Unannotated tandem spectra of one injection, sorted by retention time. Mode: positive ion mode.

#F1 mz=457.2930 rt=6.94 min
mz = [457.293, 455.340, 454.320, 454.293, 439.247, 419.254, 419.213, 411.008, 299.258, 286.246, 285.242, 189.164, 155.010, 121.102];
intensity = [1000, 49, 34, 30, 60, 39, 36, 72, 51, 61, 441, 28, 35, 38];

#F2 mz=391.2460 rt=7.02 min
mz = [391.244, 389.310, 354.278, 347.878, 319.653, 310.145, 203.180, 171.139, 156.076, 136.928, 133.065, 112.111, 97.101, 88.044];
intensity = [1000, 37, 41, 37, 40, 33, 34, 32, 64, 34, 35, 41, 47, 41];

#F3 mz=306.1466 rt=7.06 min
mz = [306.151, 286.245, 276.138, 274.175, 274.139, 267.132, 266.138, 253.127, 247.123, 246.124, 216.117, 209.110, 131.088, 88.041];
intensity = [436, 116, 1000, 139, 104, 313, 246, 218, 93, 309, 193, 167, 95, 111];

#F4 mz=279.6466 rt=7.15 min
mz = [272.150, 264.102, 259.084, 249.118, 240.099, 192.953, 190.055, 184.072, 172.926, 136.932, 131.001, 125.000, 121.099, 86.100];
intensity = [212, 124, 101, 172, 1000, 99, 104, 533, 109, 129, 157, 245, 104, 121];

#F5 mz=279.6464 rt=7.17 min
mz = [277.093, 270.150, 269.160, 249.116, 243.206, 241.169, 240.099, 203.122, 195.062, 184.073, 154.940, 149.131, 123.124, 95.086];
intensity = [731, 315, 769, 362, 338, 500, 900, 315, 346, 1000, 362, 469, 385, 477];

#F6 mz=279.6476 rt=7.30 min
mz = [264.091, 254.999, 240.101, 228.978, 210.975, 184.073, 180.957, 172.951, 162.944, 158.038, 136.931, 118.922, 104.104, 86.097];
intensity = [139, 220, 235, 223, 198, 1000, 278, 158, 288, 384, 365, 146, 306, 142];

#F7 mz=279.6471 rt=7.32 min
mz = [258.132, 240.105, 228.978, 210.973, 198.969, 193.073, 184.074, 180.942, 172.949, 136.929, 124.999, 105.109, 104.105, 81.071];
intensity = [505, 592, 456, 514, 466, 369, 1000, 417, 553, 534, 689, 359, 359, 359];

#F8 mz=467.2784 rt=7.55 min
mz = [467.279, 465.324, 448.280, 393.251, 325.275, 247.056, 229.047, 221.225, 173.021, 155.011, 109.102, 98.985, 83.086, 81.072];
intensity = [847, 48, 77, 61, 175, 185, 733, 57, 588, 1000, 90, 330, 87, 62];

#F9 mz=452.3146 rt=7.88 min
mz = [452.312, 450.303, 450.276, 449.382, 449.297, 435.346, 418.337, 417.333, 280.297, 155.012, 137.060, 136.020, 134.026, 98.984];
intensity = [1000, 162, 182, 139, 186, 286, 151, 201, 100, 151, 208, 139, 123, 130];

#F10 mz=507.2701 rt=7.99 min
mz = [507.269, 504.274, 467.346, 415.221, 365.299, 339.290, 337.269, 314.276, 313.273, 269.039, 195.002, 184.072, 176.990, 104.107];
intensity = [1000, 32, 52, 56, 74, 78, 44, 44, 140, 33, 200, 189, 133, 91];

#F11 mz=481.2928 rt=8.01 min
mz = [481.296, 467.273, 449.268, 314.277, 313.274, 247.057, 229.047, 184.075, 173.019, 155.010, 109.101, 98.985, 95.085];
intensity = [211, 77, 61, 57, 1000, 84, 139, 32, 166, 445, 33, 87, 44];

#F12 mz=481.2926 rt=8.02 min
mz = [481.293, 449.262, 407.258, 313.274, 247.056, 230.048, 229.046, 173.021, 156.013, 155.010, 109.102, 98.985, 95.087, 81.072];
intensity = [488, 79, 40, 1000, 137, 44, 359, 314, 66, 762, 41, 171, 74, 56];

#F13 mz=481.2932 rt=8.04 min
mz = [481.294, 441.378, 314.274, 313.274, 247.058, 230.049, 229.045, 173.020, 156.015, 155.011, 109.100, 98.985, 95.085, 81.071];
intensity = [548, 56, 47, 477, 115, 52, 353, 232, 41, 1000, 42, 325, 42, 55];

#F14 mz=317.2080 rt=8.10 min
mz = [317.206, 315.668, 297.154, 296.181, 295.696, 294.186, 293.182, 284.175, 284.137, 264.168, 263.131, 234.145, 123.119, 121.100];
intensity = [1000, 315, 189, 220, 169, 264, 729, 457, 311, 185, 177, 173, 264, 236];

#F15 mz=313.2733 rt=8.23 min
mz = [313.275, 275.156, 275.128, 272.131, 263.130, 254.122, 228.979, 206.996, 178.988, 163.150, 152.011, 87.110, 83.087, 81.073];
intensity = [1000, 138, 130, 271, 193, 115, 154, 80, 74, 89, 247, 76, 101, 76];

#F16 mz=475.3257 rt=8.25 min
mz = [475.329, 473.324, 472.312, 457.311, 439.308, 397.304, 355.283, 341.271, 313.271, 239.236, 201.072, 159.068, 127.038, 85.030];
intensity = [1000, 90, 118, 103, 122, 93, 119, 92, 807, 169, 124, 84, 114, 209];

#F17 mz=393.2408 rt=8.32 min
mz = [393.239, 391.317, 375.265, 361.192, 351.158, 239.234, 208.107, 195.050, 183.046, 180.109, 167.029, 155.010, 137.130, 85.102];
intensity = [294, 220, 51, 47, 97, 189, 54, 57, 46, 46, 54, 1000, 68, 101];

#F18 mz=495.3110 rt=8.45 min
mz = [495.310, 463.279, 421.269, 353.302, 328.290, 327.289, 247.057, 229.046, 173.021, 156.013, 155.010, 98.985, 95.086, 81.071];
intensity = [434, 60, 39, 61, 59, 1000, 55, 310, 354, 40, 804, 210, 59, 58];

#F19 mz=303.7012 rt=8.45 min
mz = [301.199, 299.670, 293.196, 292.695, 292.192, 291.174, 285.243, 281.188, 263.181, 260.169, 211.204, 143.038, 137.136, 97.992];
intensity = [99, 113, 170, 311, 1000, 189, 149, 188, 119, 137, 91, 88, 94, 156];

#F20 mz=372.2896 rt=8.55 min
mz = [372.293, 187.148, 185.130, 169.103, 161.130, 161.093, 147.113, 145.101, 131.085, 130.083, 121.102, 109.102, 95.086, 93.070];
intensity = [1000, 186, 221, 226, 179, 202, 179, 186, 267, 205, 286, 231, 181, 202];

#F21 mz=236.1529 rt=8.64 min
mz = [208.140, 204.118, 203.127, 199.135, 185.034, 149.134, 149.018, 138.130, 131.001, 113.938, 97.989, 97.100, 97.026, 93.021];
intensity = [638, 425, 550, 1000, 450, 388, 550, 400, 650, 375, 325, 650, 500, 413];

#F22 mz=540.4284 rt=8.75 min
mz = [540.424, 538.389, 538.253, 537.251, 366.313, 365.303, 341.321, 340.318, 284.267, 283.264, 198.970, 184.075, 155.011, 123.115];
intensity = [1000, 50, 137, 258, 46, 219, 125, 473, 57, 220, 48, 50, 62, 69];

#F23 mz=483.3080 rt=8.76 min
mz = [483.307, 481.359, 480.329, 445.359, 441.375, 438.267, 409.274, 311.289, 229.045, 173.019, 155.010, 125.133, 111.128, 98.985];
intensity = [613, 228, 66, 119, 95, 64, 90, 124, 358, 102, 1000, 81, 60, 102];

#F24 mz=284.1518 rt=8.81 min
mz = [284.151, 282.279, 267.137, 266.143, 261.891, 259.896, 254.140, 245.137, 243.139, 240.125, 231.137, 224.131, 209.106, 201.092];
intensity = [1000, 74, 76, 152, 85, 74, 595, 128, 127, 81, 123, 174, 159, 101];

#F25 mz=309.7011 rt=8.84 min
mz = [307.699, 307.196, 299.194, 298.693, 298.194, 286.684, 257.165, 248.159, 239.156, 230.148, 181.108, 173.131, 163.116, 97.994];
intensity = [143, 227, 140, 430, 1000, 82, 119, 338, 488, 298, 70, 81, 56, 58];

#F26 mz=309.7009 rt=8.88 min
mz = [307.698, 307.197, 299.196, 298.695, 298.194, 287.185, 286.689, 266.171, 248.161, 239.154, 230.145, 131.838, 119.088, 97.991];
intensity = [169, 401, 257, 1000, 968, 232, 308, 123, 442, 278, 128, 121, 128, 191];

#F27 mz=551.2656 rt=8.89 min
mz = [551.264, 536.237, 524.271, 523.273, 508.249, 507.240, 451.241, 449.229, 437.226, 436.226, 435.219, 421.205, 408.229, 407.220];
intensity = [1000, 49, 83, 146, 57, 40, 25, 38, 38, 35, 81, 34, 40, 31];

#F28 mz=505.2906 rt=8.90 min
mz = [505.287, 485.857, 485.352, 484.856, 483.360, 483.309, 482.851, 482.352, 474.353, 473.850, 473.348, 467.356, 455.334, 251.028];
intensity = [1000, 68, 97, 119, 66, 132, 180, 279, 162, 381, 543, 124, 71, 141];

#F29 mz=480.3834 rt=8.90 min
mz = [440.364, 439.355, 409.272, 311.295, 235.245, 229.047, 173.021, 155.010, 98.984, 97.100];
intensity = [39, 161, 152, 56, 35, 487, 258, 1000, 160, 33];

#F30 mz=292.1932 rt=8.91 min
mz = [292.195, 289.693, 281.693, 281.193, 263.157, 254.096, 251.169, 189.166, 161.051, 143.040, 141.025, 133.103, 97.972, 97.093];
intensity = [1000, 125, 101, 119, 101, 116, 131, 125, 91, 107, 177, 101, 104, 98];

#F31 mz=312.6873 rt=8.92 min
mz = [292.095, 250.193, 235.178, 210.052, 194.173, 177.159, 176.155, 161.133, 154.991, 147.115, 145.101, 141.984, 139.988, 113.964];
intensity = [157, 337, 237, 150, 155, 182, 690, 1000, 339, 223, 143, 169, 344, 223];

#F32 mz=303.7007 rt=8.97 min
mz = [292.693, 292.194, 282.156, 280.690, 280.172, 272.107, 261.128, 242.157, 215.181, 190.170, 171.118, 135.119, 133.102, 118.921];
intensity = [288, 1000, 186, 102, 104, 99, 107, 129, 117, 124, 99, 112, 99, 102];

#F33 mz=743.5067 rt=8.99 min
mz = [743.509, 741.501, 740.506, 370.229, 369.224, 358.280, 312.225, 307.288, 306.279, 293.211, 261.187, 204.088, 190.020, 184.071];
intensity = [1000, 37, 21, 27, 127, 19, 21, 47, 121, 29, 19, 32, 20, 54];

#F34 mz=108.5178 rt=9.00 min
mz = [107.015, 104.021, 99.947, 97.926, 97.120, 97.009, 96.011, 95.013, 90.949, 87.007, 86.989, 78.003];
intensity = [500, 547, 453, 188, 219, 469, 500, 406, 250, 1000, 391, 750];

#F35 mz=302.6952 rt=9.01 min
mz = [300.692, 300.190, 293.190, 292.189, 291.690, 291.187, 280.177, 250.162, 201.166, 190.116, 179.060, 173.133, 134.011, 97.992];
intensity = [97, 124, 101, 219, 362, 1000, 325, 122, 121, 75, 74, 99, 74, 74];

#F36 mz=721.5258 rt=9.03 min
mz = [369.291, 369.239, 367.279, 366.770, 366.272, 358.283, 357.281, 348.241, 347.243, 329.235, 311.223, 293.212, 275.200, 184.072];
intensity = [177, 222, 586, 386, 1000, 197, 980, 235, 374, 232, 740, 740, 659, 258];

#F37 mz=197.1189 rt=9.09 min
mz = [197.121, 190.984, 164.034, 151.151, 149.013, 147.115, 135.064, 134.058, 132.967, 131.001, 121.100, 107.090, 95.088, 81.068];
intensity = [460, 125, 237, 134, 562, 134, 116, 147, 112, 1000, 250, 125, 241, 116];

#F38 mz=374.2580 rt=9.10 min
mz = [374.258, 355.753, 355.254, 338.203, 337.275, 337.198, 313.258, 263.234, 197.124, 149.008, 145.105, 137.133, 131.000, 112.154];
intensity = [1000, 110, 195, 114, 242, 201, 121, 197, 141, 132, 119, 152, 150, 107];

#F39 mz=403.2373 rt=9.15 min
mz = [403.240, 401.262, 389.222, 387.205, 374.183, 373.190, 347.166, 345.159, 228.138, 213.108, 202.119, 189.107, 188.108, 169.019];
intensity = [954, 1000, 94, 84, 104, 375, 143, 99, 316, 87, 104, 102, 181, 82];

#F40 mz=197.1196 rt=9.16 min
mz = [197.118, 189.157, 175.147, 167.023, 161.131, 149.137, 149.013, 147.118, 137.135, 131.001, 123.113, 121.100, 95.087, 81.071];
intensity = [1000, 73, 92, 391, 67, 107, 925, 75, 65, 688, 174, 78, 217, 195];

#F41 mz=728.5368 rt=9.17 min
mz = [552.399, 551.900, 551.397, 378.269, 377.266, 375.261, 374.760, 374.258, 337.205, 319.194];
intensity = [60, 157, 237, 186, 1000, 54, 189, 390, 92, 33];

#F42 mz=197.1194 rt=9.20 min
mz = [197.119, 185.033, 169.028, 167.024, 161.126, 149.012, 131.001, 121.099, 113.091, 112.992, 100.990, 98.974, 95.087, 79.056];
intensity = [644, 151, 110, 764, 106, 911, 1000, 130, 103, 151, 199, 182, 123, 294];

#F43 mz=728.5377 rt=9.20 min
mz = [552.397, 551.899, 551.398, 378.270, 377.266, 374.759, 374.258, 337.203];
intensity = [40, 129, 169, 175, 1000, 115, 233, 41];

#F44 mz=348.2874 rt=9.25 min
mz = [346.346, 346.178, 335.199, 328.939, 307.005, 306.134, 305.176, 239.239, 235.095, 229.126, 193.034, 166.059, 151.096, 79.900];
intensity = [1000, 439, 737, 491, 614, 649, 439, 632, 526, 474, 544, 562, 947, 456];

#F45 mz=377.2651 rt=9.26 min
mz = [377.265, 362.318, 361.309, 334.246, 333.241, 305.247, 124.049, 123.044, 111.043];
intensity = [855, 67, 228, 126, 667, 157, 53, 1000, 38];

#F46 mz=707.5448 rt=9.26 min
mz = [707.544, 705.540, 689.537, 358.283, 357.277, 355.262, 333.261, 315.252, 313.241, 297.244, 295.225, 279.231, 277.218, 184.072];
intensity = [333, 179, 336, 203, 660, 490, 572, 439, 280, 608, 178, 1000, 183, 650];

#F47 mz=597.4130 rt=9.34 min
mz = [597.415, 595.500, 595.424, 595.354, 595.267, 595.239, 595.034, 560.353, 534.348, 503.198, 423.259, 335.189, 99.042, 86.098];
intensity = [1000, 271, 311, 168, 177, 174, 152, 128, 159, 152, 122, 159, 713, 171];

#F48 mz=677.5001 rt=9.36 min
mz = [677.495, 675.494, 641.477, 538.498, 537.487, 357.278, 339.264, 285.202, 267.198, 250.187, 249.187, 231.174, 215.183, 203.179];
intensity = [245, 184, 199, 197, 551, 1000, 151, 308, 189, 138, 728, 131, 134, 184];

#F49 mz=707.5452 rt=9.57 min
mz = [707.549, 704.576, 689.533, 357.277, 316.256, 315.255, 298.244, 297.242, 280.234, 279.232, 261.219, 185.075, 184.072, 161.135];
intensity = [239, 236, 218, 418, 177, 548, 173, 546, 138, 1000, 169, 133, 712, 179];

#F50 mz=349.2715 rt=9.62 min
mz = [349.271, 331.284, 331.218, 314.274, 313.271, 313.204, 309.711, 307.191, 295.197, 192.122, 179.145, 167.022, 131.001, 83.089];
intensity = [1000, 33, 66, 18, 33, 44, 20, 26, 32, 36, 29, 34, 22, 21];

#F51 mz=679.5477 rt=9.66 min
mz = [677.489, 537.491, 354.265, 353.264, 351.272, 350.273, 349.271];
intensity = [37, 42, 93, 526, 40, 344, 1000];

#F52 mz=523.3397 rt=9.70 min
mz = [523.338, 521.388, 520.380, 520.297, 383.368, 355.324, 281.077, 229.049, 173.018, 156.013, 155.010, 142.026, 111.118, 98.985];
intensity = [676, 156, 275, 95, 203, 347, 127, 251, 306, 145, 1000, 229, 110, 164];

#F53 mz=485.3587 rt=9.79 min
mz = [485.357, 483.376, 483.299, 483.238, 482.373, 443.114, 418.252, 364.340, 343.196, 322.282, 321.277, 293.766, 228.160, 159.064];
intensity = [1000, 305, 64, 41, 69, 43, 33, 34, 36, 74, 286, 37, 40, 37];

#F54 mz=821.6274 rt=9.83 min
mz = [466.336, 465.335, 380.285, 379.282];
intensity = [72, 200, 201, 1000];

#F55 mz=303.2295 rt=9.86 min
mz = [303.231, 301.201, 291.180, 290.174, 288.688, 248.143, 220.082, 191.180, 135.120, 127.111, 121.104, 101.866, 91.057, 83.087];
intensity = [1000, 141, 343, 149, 129, 153, 129, 113, 194, 121, 137, 153, 246, 145];

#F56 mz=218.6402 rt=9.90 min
mz = [217.131, 217.104, 216.261, 216.139, 209.128, 207.131, 206.125, 194.967, 176.945, 167.024, 152.999, 149.012, 135.926, 131.004];
intensity = [146, 143, 120, 140, 67, 1000, 79, 64, 70, 219, 67, 82, 82, 260];

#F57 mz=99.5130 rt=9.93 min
mz = [98.007, 97.014, 89.004, 88.006, 87.058, 87.007, 79.000];
intensity = [1000, 528, 528, 623, 396, 642, 472];

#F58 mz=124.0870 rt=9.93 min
mz = [124.086, 115.962];
intensity = [1000, 39];

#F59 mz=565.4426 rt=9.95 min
mz = [565.448, 563.422, 563.389, 547.335, 327.280, 295.233, 293.204, 281.077, 225.050, 155.009, 146.089, 145.086];
intensity = [734, 33, 37, 144, 39, 31, 57, 130, 41, 105, 95, 1000];

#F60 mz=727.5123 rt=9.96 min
mz = [727.514, 725.497, 709.496, 381.295, 379.283, 370.204, 355.268, 354.233, 353.229, 337.230, 303.225, 204.087, 184.070, 177.064];
intensity = [1000, 62, 55, 21, 41, 21, 29, 36, 189, 21, 27, 24, 28, 21];

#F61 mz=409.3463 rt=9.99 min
mz = [409.349, 407.314, 245.189, 219.173, 217.156, 213.162, 191.178, 187.149, 177.162, 171.116, 165.164, 139.112, 135.117, 119.086];
intensity = [1000, 106, 138, 120, 157, 150, 189, 140, 145, 120, 111, 108, 180, 163];

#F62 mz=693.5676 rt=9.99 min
mz = [693.566, 691.529, 691.455, 690.530, 509.457, 413.222, 367.290, 358.284, 351.305, 350.305, 334.158, 280.217, 275.203, 184.071];
intensity = [1000, 37, 42, 34, 42, 46, 34, 23, 40, 216, 21, 22, 27, 39];

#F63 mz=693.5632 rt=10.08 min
mz = [693.565, 691.567, 691.506, 691.449, 691.412, 691.343, 673.496, 672.328, 509.449, 387.696, 353.257, 337.165, 309.214, 184.072];
intensity = [1000, 20, 19, 29, 19, 25, 17, 16, 26, 15, 19, 16, 15, 40];

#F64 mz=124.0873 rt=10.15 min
mz = [124.087, 80.052];
intensity = [1000, 41];

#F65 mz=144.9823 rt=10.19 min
mz = [144.982, 135.945, 132.956, 121.967, 118.970, 118.089, 118.044, 104.001, 85.039];
intensity = [1000, 56, 69, 502, 147, 130, 52, 95, 199];

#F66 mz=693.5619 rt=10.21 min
mz = [693.566, 691.501, 691.460, 691.380, 690.517, 689.536, 479.328, 379.285, 357.276, 353.264, 298.245, 279.226, 215.178, 184.074];
intensity = [1000, 24, 34, 26, 22, 27, 19, 27, 22, 37, 22, 24, 19, 34];

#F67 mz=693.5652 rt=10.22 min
mz = [693.565, 691.518, 690.537, 606.853, 492.405, 379.290, 371.232, 358.286, 357.280, 353.258, 339.281, 282.278, 279.230, 184.074];
intensity = [1000, 52, 23, 16, 16, 26, 17, 16, 36, 18, 16, 31, 27, 35];

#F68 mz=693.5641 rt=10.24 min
mz = [693.564, 691.970, 691.504, 674.353, 637.306, 581.242, 509.452, 379.275, 357.275, 353.265, 334.261, 184.072, 151.151, 145.101];
intensity = [1000, 17, 34, 19, 40, 22, 13, 15, 40, 18, 18, 21, 13, 14];

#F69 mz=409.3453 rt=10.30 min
mz = [409.342, 407.262, 300.292, 266.178, 213.163, 205.193, 203.180, 189.163, 187.144, 179.138, 161.140, 133.101, 123.047, 79.055];
intensity = [1000, 125, 125, 205, 163, 133, 303, 205, 178, 125, 148, 129, 129, 125];

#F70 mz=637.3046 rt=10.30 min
mz = [637.303, 635.484, 635.397, 634.473, 634.409, 582.251, 581.245, 526.179, 525.178, 393.088, 337.024, 317.211, 299.202, 197.202];
intensity = [1000, 989, 130, 269, 147, 288, 842, 162, 246, 281, 296, 134, 99, 95];

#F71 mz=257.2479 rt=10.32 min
mz = [216.162, 211.025, 191.166, 153.128, 151.939, 145.122, 140.052, 136.102, 124.080, 120.043, 97.991, 97.102, 83.088, 81.072];
intensity = [436, 382, 491, 382, 727, 364, 636, 509, 527, 455, 382, 1000, 600, 400];

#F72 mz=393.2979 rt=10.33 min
mz = [393.296, 391.408, 372.201, 367.199, 354.191, 353.285, 351.287, 349.187, 331.176, 313.158, 199.023, 177.005, 174.990, 174.019];
intensity = [1000, 42, 174, 88, 62, 26, 29, 95, 69, 32, 44, 30, 26, 26];

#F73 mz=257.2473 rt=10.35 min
mz = [257.244, 245.151, 220.215, 216.141, 144.069, 143.111, 139.116, 125.129, 125.083, 118.094, 97.062, 89.059, 81.072, 75.043];
intensity = [1000, 104, 88, 50, 66, 110, 57, 60, 85, 50, 69, 148, 88, 88];

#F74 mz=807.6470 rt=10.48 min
mz = [382.300, 381.297, 184.074];
intensity = [246, 1000, 130];

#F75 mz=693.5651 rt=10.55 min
mz = [693.566, 691.573, 655.531, 357.281, 353.267, 299.253, 184.072];
intensity = [1000, 9, 5, 7, 20, 9, 6];

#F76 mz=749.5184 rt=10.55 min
mz = [749.519, 747.529, 747.502, 746.580, 746.477, 436.278, 435.269, 395.318, 392.286, 391.283, 377.256, 363.287, 337.234, 184.070];
intensity = [1000, 22, 23, 22, 12, 23, 141, 20, 19, 76, 11, 15, 76, 25];

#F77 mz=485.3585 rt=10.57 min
mz = [483.344, 482.357, 341.307];
intensity = [1000, 54, 47];

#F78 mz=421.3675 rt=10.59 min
mz = [421.364, 419.353, 404.356, 403.353, 401.245, 372.253, 262.117, 219.176, 174.992, 165.133, 165.091, 164.085, 155.010, 123.043];
intensity = [1000, 121, 118, 556, 105, 124, 101, 105, 111, 137, 157, 127, 147, 758];

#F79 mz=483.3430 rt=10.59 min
mz = [483.345, 481.365, 481.259, 399.225, 359.243, 295.150, 266.194, 191.045, 187.919, 166.092, 159.123, 158.080, 133.084, 86.094];
intensity = [1000, 611, 133, 96, 88, 88, 88, 96, 93, 80, 85, 83, 88, 88];

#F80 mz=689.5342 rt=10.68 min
mz = [373.280, 359.287, 358.284, 357.279, 355.262, 333.260, 315.253, 313.235, 298.248, 297.240, 295.227, 280.237, 279.230, 277.216];
intensity = [149, 135, 292, 1000, 218, 128, 299, 216, 102, 394, 157, 105, 521, 292];

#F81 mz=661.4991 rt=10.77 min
mz = [661.502, 659.483, 659.424, 659.323, 658.451, 524.490, 348.254, 347.253, 338.238, 337.233, 299.258, 239.229, 184.075, 173.891];
intensity = [1000, 154, 53, 50, 48, 76, 87, 112, 137, 518, 82, 48, 72, 47];

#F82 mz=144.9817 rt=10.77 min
mz = [144.981, 131.966, 128.069, 121.966, 116.968, 85.039];
intensity = [719, 162, 130, 1000, 79, 170];

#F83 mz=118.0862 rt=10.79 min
mz = [118.088, 115.965, 100.078, 94.941];
intensity = [1000, 72, 46, 57];

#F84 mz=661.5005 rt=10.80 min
mz = [661.503, 659.483, 658.457, 521.502, 348.252, 347.254, 338.236, 337.233, 337.187, 299.253];
intensity = [1000, 84, 29, 19, 28, 133, 141, 582, 32, 22];

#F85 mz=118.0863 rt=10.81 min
mz = [118.086, 80.102];
intensity = [1000, 79];

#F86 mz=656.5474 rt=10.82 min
mz = [653.442, 593.476, 347.255, 337.235, 326.271, 325.275, 315.250, 307.261, 298.247, 297.239, 280.243, 279.229, 261.220, 161.135];
intensity = [51, 43, 275, 1000, 48, 226, 273, 56, 41, 170, 42, 352, 153, 55];

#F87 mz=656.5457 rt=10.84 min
mz = [654.448, 347.253, 338.239, 337.234, 325.272, 316.254, 315.251, 297.244, 279.233, 261.218, 173.123, 137.134, 135.117, 95.084];
intensity = [64, 246, 51, 1000, 165, 70, 186, 244, 250, 102, 58, 68, 68, 49];

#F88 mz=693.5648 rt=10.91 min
mz = [693.566, 690.542, 690.500, 679.490, 551.510, 358.283, 357.279, 355.262, 323.222, 315.253, 297.245, 279.234, 215.177, 121.100];
intensity = [1000, 46, 37, 41, 44, 117, 151, 85, 44, 53, 64, 44, 48, 39];

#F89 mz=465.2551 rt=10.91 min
mz = [465.258, 463.268, 449.236, 432.274, 431.268, 417.241, 416.242, 409.197, 401.225, 373.191, 360.186, 215.129, 188.104, 174.089];
intensity = [1000, 68, 100, 149, 338, 63, 65, 96, 66, 70, 77, 74, 59, 135];

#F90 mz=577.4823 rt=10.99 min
mz = [577.486, 575.456, 575.376, 574.474, 574.392, 561.355, 385.089, 186.072, 184.081, 159.109, 149.132, 131.067, 127.074, 95.086];
intensity = [1000, 154, 198, 148, 174, 181, 161, 144, 154, 124, 198, 178, 141, 158];

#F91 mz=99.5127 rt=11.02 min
mz = [97.011, 88.006, 87.010];
intensity = [337, 1000, 435];

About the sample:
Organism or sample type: Mus musculus
MS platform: maXis
Preparation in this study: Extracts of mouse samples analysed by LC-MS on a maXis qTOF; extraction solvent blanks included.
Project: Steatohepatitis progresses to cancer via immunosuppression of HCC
